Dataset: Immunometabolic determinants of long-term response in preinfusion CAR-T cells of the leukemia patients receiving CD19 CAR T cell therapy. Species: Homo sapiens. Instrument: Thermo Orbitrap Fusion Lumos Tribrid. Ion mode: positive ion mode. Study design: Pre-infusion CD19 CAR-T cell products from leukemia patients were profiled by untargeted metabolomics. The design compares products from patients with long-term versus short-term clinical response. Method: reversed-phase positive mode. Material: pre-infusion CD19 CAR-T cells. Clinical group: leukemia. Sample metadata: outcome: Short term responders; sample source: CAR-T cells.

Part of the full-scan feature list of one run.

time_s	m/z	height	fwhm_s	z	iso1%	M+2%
111	141.102	2.5e5	169	-	-	-
111	137.132	1.4e6	5	-	-	-
111	181.159	5.9e5	178	1	16	-
111	113.060	5.5e5	48	-	-	-
111	141.055	4.0e5	132	-	-	-
111	169.061	3.4e5	73	-	-	-
112	114.055	8.7e5	8	-	-	-
112	115.086	7.7e5	4	-	-	-
112	185.154	5.2e5	179	-	-	-
112	178.283	3.9e5	4	-	-	-
112	155.143	3.4e5	145	-	-	-
112	140.071	2.5e5	60	-	-	-
112	255.232	2.2e5	108	-	-	-
112	202.089	1.8e5	13	-	-	-
113	109.101	7.3e5	18	-	-	-
114	113.107	8.9e5	13	-	-	-
114	428.037	1.8e5	11	-	-	-
115	114.055	7.9e5	2	-	-	-
115	115.086	7.1e5	2	-	-	-
116	349.055	3.0e5	7	-	-	-
116	131.052	6.3e5	3	-	-	-
116	123.117	5.4e5	5	-	-	-
116	135.044	4.3e5	178	-	-	-
116	163.940	3.5e5	11	-	-	-
116	330.073	2.9e5	4	-	-	-
117	137.132	1.4e6	7	-	-	-
117	130.050	8.9e5	8	-	-	-
117	129.066	8.9e5	37	-	-	-
117	114.055	8.9e5	4	-	-	-
117	125.036	7.2e5	12	-	-	-
117	473.442	3.4e5	17	-	-	-
120	224.068	3.6e5	6	-	-	-
120	131.052	6.2e5	5	-	-	-
120	127.050	5.3e5	109	-	-	-
120	138.066	2.1e5	11	-	-	-
120	131.034	1.7e5	8	-	-	-
121	114.055	8.9e5	7	-	-	-
121	125.071	5.4e5	177	-	-	-
121	127.087	1.2e6	21	-	-	-
121	121.040	7.5e5	4	-	-	-
